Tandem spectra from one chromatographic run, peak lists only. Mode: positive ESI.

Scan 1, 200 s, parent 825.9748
MAJOR, 30-70%: [824.303 823.279 811.539 789.095 771.269 759.090 730.619 717.136 704.269 687.721 671.509 665.106 661.166 628.154 521.312 503.109 499.193 495.056 487.182 486.997 463.116 461.149 437.023 429.140 390.162 389.141 368.092 317.956 309.213 308.146 265.167 251.060 226.940 209.113 151.039]
DOMINANT, >70%: [205.042]

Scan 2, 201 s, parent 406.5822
MINOR, 10-30%: [391.224 384.231 371.133 369.131 362.711 359.102 350.111 326.203 304.168 289.086 287.171 267.153 266.169 265.161 237.116 222.135 221.217 217.102 180.075 179.072 177.134 167.066 153.088 133.086 131.047 129.064 98.982]
MAJOR, 30-70%: [386.213 377.213 346.165 243.151 221.141 200.921 199.124 155.099]
DOMINANT, >70%: [177.111]

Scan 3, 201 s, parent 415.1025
MAJOR, 30-70%: [413.327 413.203 413.192 407.744 406.757 397.239 387.161 382.883 367.142 367.108 357.900 357.182 340.205 318.208 302.148 298.123 284.155 277.093 276.150 264.080 243.149 239.145 231.059 221.140 209.251 199.115 193.205 188.107 178.115 177.105 177.023 167.079 166.091 148.966 133.084]
DOMINANT, >70%: [406.245]

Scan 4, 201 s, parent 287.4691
TRACE, <10%: [269.705 229.193 207.130 185.061]
MINOR, 10-30%: [285.176 253.174 248.997 248.068 223.201 208.130 190.955 185.166 184.239 161.986 145.101 134.119 131.045 125.095 117.093 116.983 99.048 97.101]
MAJOR, 30-70%: [241.013 205.193 163.079]
DOMINANT, >70%: [184.171]

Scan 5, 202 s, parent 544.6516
MINOR, 10-30%: [496.739 494.135 489.287 441.133 430.191 419.261 406.223 403.201 393.209 346.420 335.048 283.163 282.170 259.099 211.100 208.171 206.046 176.092 167.071 154.056 153.061 143.124]
MAJOR, 30-70%: [445.137 338.062 325.090 311.223 253.975 199.104 199.057 196.083 185.079 182.049 174.983 140.047]
DOMINANT, >70%: [343.103 181.047]

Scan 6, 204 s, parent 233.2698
MINOR, 10-30%: [233.271 219.902 121.032]
MAJOR, 30-70%: [213.997 212.896 193.994 189.008 180.109]
DOMINANT, >70%: [212.064 209.064 203.047 192.973]

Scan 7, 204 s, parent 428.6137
MINOR, 10-30%: [427.106 417.239 415.254 395.228 367.203 296.055 233.153 124.065]
MAJOR, 30-70%: [427.000 426.371 426.305 426.256 413.201 407.752 399.085 393.292 387.114 386.082 376.136 357.670 310.971 307.089 287.180 282.233 273.124 272.946 266.159 265.177 221.141 199.123 189.052 177.111 169.057 151.115 151.039]
DOMINANT, >70%: [133.086]

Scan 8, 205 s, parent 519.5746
MINOR, 10-30%: [480.316 461.289 452.347 281.078 137.061]
MAJOR, 30-70%: [475.176 472.150 460.260 451.772 438.355 423.807 410.142 390.173 387.976 357.103 353.226 351.068 334.116 303.121 267.114 209.148 167.180 167.125 160.050 135.904]
DOMINANT, >70%: [498.492 461.973 442.701 439.834 376.668 331.061 313.164 307.155 194.094 124.058]

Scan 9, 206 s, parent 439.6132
MAJOR, 30-70%: [437.197 431.244 431.129 428.765 428.258 423.169 408.069 399.256 395.038 380.093 377.224 368.130 361.174 341.208 295.186 291.017 285.075 267.111 251.082 245.135 239.145 210.121 206.967 203.064 188.096 181.040 133.084 119.049 117.095]
DOMINANT, >70%: [437.255 366.106]

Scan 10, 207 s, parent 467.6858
MINOR, 10-30%: [459.292 427.172 295.145 265.153 213.076]
MAJOR, 30-70%: [462.263 461.294 459.799 453.164 451.265 450.270 447.208 423.971 380.105 374.224 351.172 327.052 309.692 295.682 267.163 262.130 254.141 200.040 171.102 161.071 144.075]
DOMINANT, >70%: [461.766 461.262 458.789]

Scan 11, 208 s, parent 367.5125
MINOR, 10-30%: [360.396 353.136 341.135 329.023 317.205 309.159 306.201 280.099 276.931 272.940 257.140 249.056 239.764 213.009 191.137 174.024 167.110 167.069 138.985 109.070 106.074 96.991]
MAJOR, 30-70%: [349.218 327.106 324.144 321.110 250.062 191.008 167.041 159.022 139.901 121.041 107.047 103.053]
DOMINANT, >70%: [365.196 251.123]

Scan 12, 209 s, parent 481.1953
MAJOR, 30-70%: [473.279 461.093 450.766 427.781 424.057 363.101 357.148 320.183 300.163 298.172 295.179 276.150 274.174 266.088 254.134 254.083 243.167 230.152 221.145 211.071 205.076 195.085 166.085 155.098 137.056 136.057 133.088 121.063]
DOMINANT, >70%: [479.252 472.283 177.113]

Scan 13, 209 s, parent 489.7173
MAJOR, 30-70%: [488.148 487.238 486.672 486.163 483.785 482.813 482.350 481.303 480.935 465.306 459.940 453.901 453.198 399.121 396.257 361.125 348.237 324.101 320.679 306.155 295.083 287.175 267.156 256.116 244.158 243.148 223.132 214.102 177.113 167.110]
DOMINANT, >70%: [484.276 483.275 480.793 133.084]

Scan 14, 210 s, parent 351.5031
MAJOR, 30-70%: [349.999 349.158 349.117 337.163 333.218 305.380 287.154 275.087 271.132 267.267 249.103 239.071 217.792 217.067 215.143]
DOMINANT, >70%: [349.251 349.208 293.144 266.162 253.927 236.093 235.093 218.100 167.035 132.988 121.061 119.097]

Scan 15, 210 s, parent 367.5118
TRACE, <10%: [364.293]
MINOR, 10-30%: [357.133 349.411 348.226 348.174 332.195 332.159 331.210 328.024 313.002 309.165 308.188 307.187 297.113 293.094 277.213 255.967 252.133 251.133 250.732 245.169 241.934 233.119 224.063 223.248 190.939 131.029 107.967]
MAJOR, 30-70%: [351.131 349.209 333.204 271.142 249.107 207.058 84.892]
DOMINANT, >70%: [365.189]

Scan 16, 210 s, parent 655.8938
MAJOR, 30-70%: [653.930 652.863 652.353 652.224 644.864 644.336 626.320 614.463 610.172 602.372 541.207 539.653 496.925 469.159 427.133 393.201 382.221 352.998 331.101 320.989 296.099 295.186 272.099 218.050 204.846 195.096 181.045 179.064 159.810 132.005 120.056 108.060]
DOMINANT, >70%: [654.365 653.883 653.278 251.130]

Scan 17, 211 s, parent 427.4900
TRACE, <10%: [346.226]
MINOR, 10-30%: [425.119 232.962]
MAJOR, 30-70%: [425.968 425.291 425.213 425.168 411.364 411.150 396.284 376.232 371.106 310.088 299.980 295.196 277.064 275.196 267.160 265.138 249.110 191.071 183.101 173.088 91.115]
DOMINANT, >70%: [425.254 424.938 393.261 391.747 380.066 375.183 366.936 285.125 239.089 217.052]

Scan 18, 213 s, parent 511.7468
MINOR, 10-30%: [503.827 369.146 339.098 293.146]
MAJOR, 30-70%: [510.130 509.330 506.658 506.273 502.817 473.937 467.217 441.154 412.090 406.155 398.160 359.117 357.185 342.201 341.186 320.049 313.104 304.147 298.174 297.110 280.192 276.147 265.151 249.151 231.010 177.810 148.047 133.087]
DOMINANT, >70%: [509.295 505.790 505.295]

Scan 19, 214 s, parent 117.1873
DOMINANT, >70%: [117.091]

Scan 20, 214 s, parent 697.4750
MAJOR, 30-70%: [694.373 694.315 688.384 682.264 654.863 630.260 603.168 487.190 432.944 431.881 419.139 415.230 385.214 346.176 338.186 335.171 271.122 120.071]
DOMINANT, >70%: [695.915 695.716 695.419 694.467 688.305 686.428 612.147 557.170 524.943 470.854 430.163 399.177 254.102 212.777 189.085 184.066 177.055 130.043]

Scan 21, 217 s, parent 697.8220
MAJOR, 30-70%: [696.278 694.735 689.183 665.712 605.775 598.234 529.104 506.672 479.149 477.187 435.270 429.140 404.221 398.239 395.157 387.177 372.188 369.231 369.173 275.054 248.765 161.164 161.056 156.939 131.052 111.040]
DOMINANT, >70%: [695.218 598.935 598.166 293.091 257.076 205.082 205.057 177.110 166.063 160.075]

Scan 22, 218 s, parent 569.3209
MAJOR, 30-70%: [567.181 566.408 566.252 543.176 538.310 524.822 522.217 509.071 495.313 494.822 409.248 405.754 391.165 373.244 343.701 320.185 297.134 276.144 265.164 254.140 243.149 239.145 232.124 222.138 221.152 208.113 180.128]
DOMINANT, >70%: [567.307 517.332 386.217 340.228]

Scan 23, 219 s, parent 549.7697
MAJOR, 30-70%: [547.846 546.990 542.699 538.277 530.185 521.175 519.003 509.219 495.388 492.108 489.094 486.747 475.142 441.263 434.187 430.246 409.142 393.237 389.157 335.070 325.206 307.145 301.105 281.115 279.078 268.075 252.073 241.217 241.069 239.127 207.067 203.065 177.113 151.039 133.057]
DOMINANT, >70%: [546.311]

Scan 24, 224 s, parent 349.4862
MINOR, 10-30%: [307.256 292.730 215.079 121.089 96.022]
MAJOR, 30-70%: [347.250 347.154 334.309 333.128 319.117 317.137 305.213 297.011 290.034 271.132 268.078 258.072 251.164 251.130 241.050 239.939 225.851 223.177 219.000 205.125 192.109 188.886 162.087 153.112 152.038 136.075]
DOMINANT, >70%: [107.084]

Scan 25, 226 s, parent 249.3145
TRACE, <10%: [238.935 191.238]
MAJOR, 30-70%: [245.724 233.882 231.101 211.091 205.079 161.058 135.010]
DOMINANT, >70%: [211.051 187.085 153.087 141.089]

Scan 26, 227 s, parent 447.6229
MINOR, 10-30%: [440.265 439.930 433.262 414.152 338.014 337.134 310.189 276.170 251.167 219.023 133.088 124.077 114.102]
MAJOR, 30-70%: [445.921 445.732 430.183 353.020 331.206 283.150 278.167 265.165 243.148 236.788 232.127 205.093 199.123 177.107 166.096 155.097 120.093 115.050 102.064]
DOMINANT, >70%: [221.136]

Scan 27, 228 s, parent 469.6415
MAJOR, 30-70%: [467.927 463.261 461.923 410.972 397.108 393.233 372.045 353.196 337.108 325.166 287.151 276.157 265.183 254.143 243.136 232.132 210.124 166.093 133.090 119.980 97.070]
DOMINANT, >70%: [467.251 462.264]

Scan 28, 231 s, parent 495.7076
MAJOR, 30-70%: [493.275 491.976 490.948 476.961 456.109 437.993 398.903 397.236 397.117 353.226 351.882 333.179 307.850 300.850 285.852 276.157 256.830 243.154 232.128 225.271 221.134 199.125 162.136 155.096 144.085 107.969]
DOMINANT, >70%: [493.236 491.283 489.956 441.244 210.116]

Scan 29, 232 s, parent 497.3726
MAJOR, 30-70%: [491.949 491.285 489.964 483.934 433.454 379.047 375.746 353.185 353.099 344.878 342.706 323.847 318.201 314.895 309.692 309.213 280.172 275.147 274.167 257.820 254.134 244.146 232.129 221.135 208.136 203.067 199.125 188.096 164.105 155.099 152.950 133.084 124.079]
DOMINANT, >70%: [287.175 243.149]

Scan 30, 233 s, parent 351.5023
MINOR, 10-30%: [333.197 330.309]
MAJOR, 30-70%: [349.146 347.102 341.719 318.105 314.207 305.130 273.173 217.120 211.060 179.075 174.946 129.067 93.986]
DOMINANT, >70%: [349.208 335.992 331.166 329.106 309.188 303.960 279.190 275.094 237.064 233.159 211.133 201.127 157.106 147.112 125.062]

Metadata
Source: Homo sapiens
MS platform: maXis
Material: skin swab
Extract: ethanol-water (1:1)
Clinical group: healthy
Method: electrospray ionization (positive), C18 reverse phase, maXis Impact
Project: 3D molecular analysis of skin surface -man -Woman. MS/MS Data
